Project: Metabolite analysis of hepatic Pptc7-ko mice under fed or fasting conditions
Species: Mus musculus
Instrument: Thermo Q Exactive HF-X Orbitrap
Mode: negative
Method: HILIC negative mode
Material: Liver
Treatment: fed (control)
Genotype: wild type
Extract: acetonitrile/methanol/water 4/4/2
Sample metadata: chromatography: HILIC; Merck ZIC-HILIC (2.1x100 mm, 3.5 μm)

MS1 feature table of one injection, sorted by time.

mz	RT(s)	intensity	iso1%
352.857	1027	2.6e6	-
449.845	1027	1.5e6	-
154.968	1027	7.8e5	-
688.713	1027	1.5e6	-
470.885	1027	9.5e5	-
628.746	1028	3.6e6	48
490.802	1028	3.1e6	41
172.810	1028	2.8e6	-
232.694	1028	1.7e6	-
313.898	1028	1.5e6	-
214.968	1028	1.4e6	-
140.907	1028	1.3e6	-
287.911	1028	1.1e6	-
155.128	1028	1.1e6	-
173.107	1028	1.1e6	-
610.790	1028	8.3e5	-
310.546	1028	7.3e5	-
292.567	1028	6.1e5	-
233.159	1028	6.0e5	-
154.876	1028	3.4e6	-
155.124	1028	2.2e6	-
233.152	1028	1.1e6	15
91.029	1028	1.1e6	-
140.985	1031	1.4e6	-
136.935	1031	8.3e5	-
172.915	1032	8.7e5	-
136.990	1035	2.7e6	-
227.101	1035	1.7e6	-
91.029	1035	1.2e6	-
241.086	1035	1.1e6	-
319.063	1035	1.1e6	-
140.985	1039	1.4e6	-
76.968	1041	8.5e5	-
140.985	1042	1.6e6	-
155.035	1043	9.9e5	-
140.985	1046	1.4e6	-
112.985	1047	6.1e5	-
127.000	1049	9.0e5	-
136.990	1050	2.7e6	-
91.029	1050	1.1e6	-
129.055	1050	6.5e5	-
172.917	1051	7.9e5	-
140.985	1052	1.4e6	-
136.990	1053	2.6e6	-
76.969	1054	1.3e6	-
84.950	1055	1.6e6	-
157.005	1056	2.9e6	-
155.037	1056	8.5e5	-
173.000	1056	8.1e5	-
335.902	1056	7.5e5	-
95.979	1058	1.7e6	-
140.985	1058	1.5e6	-
120.037	1058	1.5e6	-
154.967	1059	9.4e5	-
90.027	1060	6.1e5	-
234.983	1063	8.1e5	-
374.862	1063	7.0e5	-
84.950	1063	1.6e6	-
140.985	1063	1.5e6	-
155.038	1064	8.0e5	-
95.979	1066	1.5e6	-
140.985	1067	1.5e6	-
173.000	1069	7.9e5	-
136.935	1069	7.7e5	-
136.990	1069	2.8e6	-
140.985	1071	1.6e6	-
155.128	1073	1.1e6	-
84.950	1076	1.7e6	-
75.008	1076	7.3e5	-
136.990	1077	2.8e6	-
173.000	1077	7.2e5	-
120.037	1078	1.1e6	-
76.969	1078	1.3e6	-
172.918	1080	7.5e5	-
96.969	1083	9.1e5	-
155.037	1083	8.4e5	-
136.935	1085	6.0e5	-
76.969	1088	1.2e6	-
154.967	1090	9.4e5	-
140.985	1090	1.5e6	-
120.037	1091	1.2e6	-
91.029	1091	1.1e6	-
136.935	1091	6.6e5	-
155.036	1093	1.0e6	-
173.107	1093	8.8e5	-
172.998	1093	8.6e5	-
392.907	1098	2.9e6	-
310.956	1098	3.1e6	-
293.945	1098	2.8e6	-
370.922	1098	1.9e6	-
209.934	1099	1.4e6	-
140.985	1100	1.6e6	-
154.965	1100	1.0e6	-
84.950	1102	1.6e6	-
136.990	1102	2.8e6	-
155.038	1102	8.5e5	-
124.006	1106	8.6e5	-
120.037	1106	1.2e6	-
115.039	1108	7.0e5	-
140.907	1108	1.5e6	-
136.935	1108	6.7e5	-
76.969	1111	1.3e6	-
84.950	1112	1.7e6	-
73.028	1115	1.0e6	-
95.979	1115	1.8e6	-
96.969	1115	9.5e5	-
136.935	1116	6.8e5	-
88.987	1118	1.2e6	-
140.985	1119	1.7e6	-
120.037	1120	1.3e6	-
91.029	1122	1.2e6	-
116.024	1123	1.0e6	-
155.037	1129	9.7e5	-
90.027	1129	6.2e5	-
140.985	1129	1.5e6	-
120.037	1132	1.3e6	-
95.979	1133	1.6e6	-
101.023	1133	1.4e6	-
88.987	1133	1.3e6	-
120.037	1134	1.2e6	-
143.020	1135	8.6e5	-
87.008	1135	7.0e5	-
201.025	1136	2.7e6	-
140.985	1136	1.6e6	-
96.976	1136	9.9e5	-
154.966	1137	9.6e5	-
172.916	1137	8.5e5	-
120.037	1139	1.2e6	-
140.985	1140	1.4e6	-
76.969	1140	1.0e6	-
155.129	1142	6.8e5	-
95.979	1142	1.7e6	-
155.035	1143	1.1e6	-
172.998	1143	7.7e5	-
136.935	1143	7.2e5	-
155.037	1144	8.9e5	-
173.000	1144	7.2e5	-
136.990	1145	2.6e6	-
88.039	1145	1.5e6	-
76.969	1146	1.1e6	-
154.964	1147	9.4e5	-
136.990	1148	2.5e6	-
140.985	1148	1.5e6	-
101.023	1149	1.4e6	-
95.979	1151	1.7e6	-
136.935	1152	6.5e5	-
88.987	1152	1.5e6	-
120.037	1153	1.2e6	-
140.985	1154	1.3e6	-
95.979	1154	1.7e6	-
294.895	1154	5.9e5	-
127.000	1155	9.7e5	-
154.966	1155	9.7e5	-
136.990	1156	2.6e6	-
76.969	1156	1.2e6	-
173.000	1158	7.7e5	-
141.123	1159	9.9e5	-
140.985	1161	1.5e6	-
136.935	1163	6.0e5	-
95.979	1166	1.7e6	-
172.917	1167	7.5e5	-
155.037	1168	9.4e5	-
140.985	1169	1.4e6	-
120.037	1169	1.3e6	-
136.935	1171	6.7e5	-
140.985	1173	1.4e6	-
172.917	1173	7.0e5	-
172.998	1175	7.3e5	-
76.969	1176	1.1e6	-
88.987	1177	1.4e6	-
155.038	1177	8.6e5	-
154.967	1177	7.3e5	-
116.928	1177	6.7e5	-
90.027	1177	6.1e5	-
140.985	1179	1.5e6	-
154.965	1179	9.8e5	-
172.915	1179	7.6e5	-
136.990	1180	2.5e6	-
173.000	1181	6.6e5	-
136.990	1187	2.6e6	-
120.037	1187	1.3e6	-
134.046	1187	1.1e6	-
88.039	1189	1.9e6	-
124.006	1189	7.7e5	-
74.024	1189	6.2e5	-
101.023	1190	1.4e6	-
173.000	1190	7.2e5	-
136.990	1192	2.4e6	-
157.086	1192	6.5e5	-
151.060	1192	7.7e5	-
88.987	1193	1.4e6	-
120.037	1195	1.4e6	-
154.964	1196	8.8e5	-
120.037	1197	1.1e6	-
136.990	1197	2.5e6	-
136.935	1197	6.9e5	-
103.039	1197	6.3e5	-
82.953	1198	3.9e6	-
91.029	1198	1.1e6	-
128.034	1198	7.5e5	-
140.985	1199	1.6e6	-
154.966	1199	9.6e5	-
124.006	1199	6.5e5	-
76.969	1201	1.1e6	-
87.008	1201	7.9e5	-
120.037	1204	1.2e6	-
90.027	1205	6.4e5	-
127.000	1209	1.0e6	-
120.037	1210	1.2e6	-
140.985	1212	1.7e6	-
76.969	1212	1.1e6	-
172.914	1212	6.4e5	-
82.953	1216	4.1e6	-
120.037	1216	1.2e6	-
95.979	1217	1.7e6	-
141.123	1217	8.3e5	-
154.875	1223	2.0e6	-
172.809	1223	1.5e6	-
140.985	1223	1.5e6	-
76.969	1223	1.1e6	-
140.907	1223	9.9e5	-
154.965	1223	9.0e5	-
88.987	1224	1.5e6	-
75.008	1224	8.2e5	-
140.985	1225	1.4e6	-
91.029	1225	1.0e6	-
171.102	1225	9.0e5	15
120.037	1227	1.2e6	-
140.985	1229	1.6e6	-
129.055	1229	6.3e5	-
95.979	1230	1.7e6	-
140.985	1232	1.4e6	-
76.969	1233	1.2e6	-
120.037	1236	1.2e6	-
88.987	1237	1.5e6	-
154.967	1237	8.0e5	-
88.039	1239	1.3e6	-
76.969	1240	9.1e5	-
235.973	1241	6.1e5	-
140.985	1241	1.4e6	-
99.005	1241	1.0e6	-
154.965	1241	9.1e5	-
172.916	1241	7.0e5	-
232.693	1242	8.2e5	-
103.039	1243	6.7e5	-
120.037	1243	1.3e6	-
155.037	1244	8.7e5	-
154.967	1244	6.7e5	-
172.997	1246	7.3e5	-
136.935	1247	6.1e5	-
154.875	1249	2.2e6	-
155.125	1249	1.9e6	-
172.809	1249	1.6e6	-
173.103	1249	1.4e6	-
232.693	1249	9.0e5	-
233.152	1249	8.2e5	-
115.039	1249	7.8e5	-
134.046	1250	1.1e6	-
172.917	1250	6.2e5	-
76.969	1251	1.0e6	-
154.965	1251	1.0e6	-
136.990	1252	2.4e6	-
140.985	1253	1.5e6	-
136.935	1256	7.4e5	-
155.035	1256	9.4e5	-
155.129	1256	6.9e5	-
87.008	1259	8.1e5	-
121.028	1259	7.2e5	-
114.935	1264	6.1e5	-
127.000	1264	9.4e5	-
141.124	1264	8.4e5	-
120.037	1265	1.2e6	-
76.969	1265	1.0e6	-
136.990	1266	2.3e6	-
84.950	1266	1.6e6	-
95.979	1266	1.5e6	-
154.966	1270	8.1e5	-
76.969	1270	1.1e6	-
114.935	1270	8.7e5	-
114.935	1276	1.0e6	-
123.901	1276	8.9e5	-
155.036	1277	7.6e5	-
140.985	1280	1.2e6	-
116.024	1280	1.2e6	-
154.965	1280	7.0e5	-
140.985	1282	1.1e6	-
84.950	1282	1.5e6	-
114.935	1282	1.1e6	-
172.810	1282	9.2e5	-
73.028	1284	1.3e6	-
155.128	1284	7.0e5	-
154.876	1286	1.6e6	-
155.124	1286	1.0e6	-
141.123	1286	6.7e5	-
232.694	1286	6.3e5	-
140.907	1287	1.0e6	-
84.950	1287	1.7e6	-
154.966	1288	6.1e5	-
114.935	1290	1.2e6	-
120.037	1290	1.1e6	-
116.024	1292	1.2e6	-
167.931	1293	1.4e6	-
88.039	1293	9.1e5	-
84.950	1298	1.6e6	-
116.024	1300	1.3e6	-
76.969	1301	8.2e5	-
116.927	1303	6.0e5	-
124.001	1303	1.3e6	-
135.970	1303	1.1e6	-
120.037	1303	9.5e5	-
112.985	1306	1.1e6	-
96.008	1306	6.7e5	9
76.969	1306	6.5e5	-
135.970	1309	1.4e6	-
114.935	1309	1.2e6	-
96.008	1309	8.1e5	-
114.935	1312	1.1e6	-
120.037	1312	7.6e5	-
98.948	1313	9.7e5	-
91.029	1313	1.4e6	-
112.051	1313	9.3e5	-
84.950	1315	1.6e6	-
134.046	1316	9.7e5	7
101.060	1316	8.7e5	-
140.907	1316	8.2e5	-
146.850	1316	6.6e5	-
98.948	1317	1.6e6	-
112.051	1317	9.1e5	-
197.962	1318	1.1e6	-
134.046	1318	8.6e5	-
194.988	1318	8.1e5	-
112.985	1319	5.6e6	2
126.904	1319	1.4e6	-
244.985	1319	5.9e5	-
91.029	1321	1.4e6	-
73.028	1321	2.9e6	4
93.008	1321	8.4e5	-
98.948	1322	1.2e6	-
85.003	1323	7.5e5	-
317.902	1324	6.1e5	-
84.950	1325	2.2e6	-
450.834	1325	6.4e5	-
232.693	1325	1.6e6	-
310.547	1325	8.2e5	-
292.567	1325	7.7e5	-
96.976	1325	5.9e5	-
208.934	1326	5.4e6	-
494.828	1326	5.3e6	38
452.817	1326	4.4e6	31
392.851	1326	4.4e6	28
286.912	1326	2.1e6	-
632.772	1326	1.5e6	45
276.877	1326	1.4e6	-
156.943	1326	1.0e6	-
530.794	1326	8.6e5	33
132.953	1326	8.5e5	-
288.909	1326	7.9e5	-
436.803	1326	7.4e5	-
486.802	1326	7.1e5	-
512.838	1327	5.6e6	31
174.954	1327	5.2e6	-
448.846	1327	4.4e6	28
84.950	1327	3.2e6	-
336.898	1327	3.0e6	22
490.802	1327	3.0e6	44
550.769	1327	2.9e6	53
210.931	1327	2.0e6	-
130.956	1327	1.8e6	-
314.894	1327	1.8e6	-
512.784	1327	1.7e6	-
628.746	1327	1.1e6	50
452.872	1327	1.1e6	-
374.861	1327	1.1e6	-
295.895	1327	8.2e5	-
295.941	1327	6.3e5	-
313.897	1327	4.8e6	12
470.828	1327	4.6e6	-
236.918	1327	1.5e6	-
472.825	1327	1.2e6	-
590.760	1327	1.1e6	-
292.566	1327	8.7e5	-
335.902	1327	7.9e5	-
293.212	1327	6.6e5	-
650.728	1327	5.9e5	-
294.942	1328	5.6e6	-
235.921	1328	3.9e6	19
233.153	1328	2.5e6	-
155.125	1328	1.0e6	-
136.990	1328	2.7e6	-
232.861	1328	1.5e6	-
278.930	1328	9.5e5	-
136.935	1328	8.9e5	-
292.798	1328	8.1e5	-
140.985	1328	8.1e5	-
154.965	1328	7.1e5	-
214.914	1329	3.1e6	-
434.806	1329	2.6e6	41
196.902	1329	1.8e6	-
275.879	1329	1.8e6	-
137.985	1329	1.7e6	-
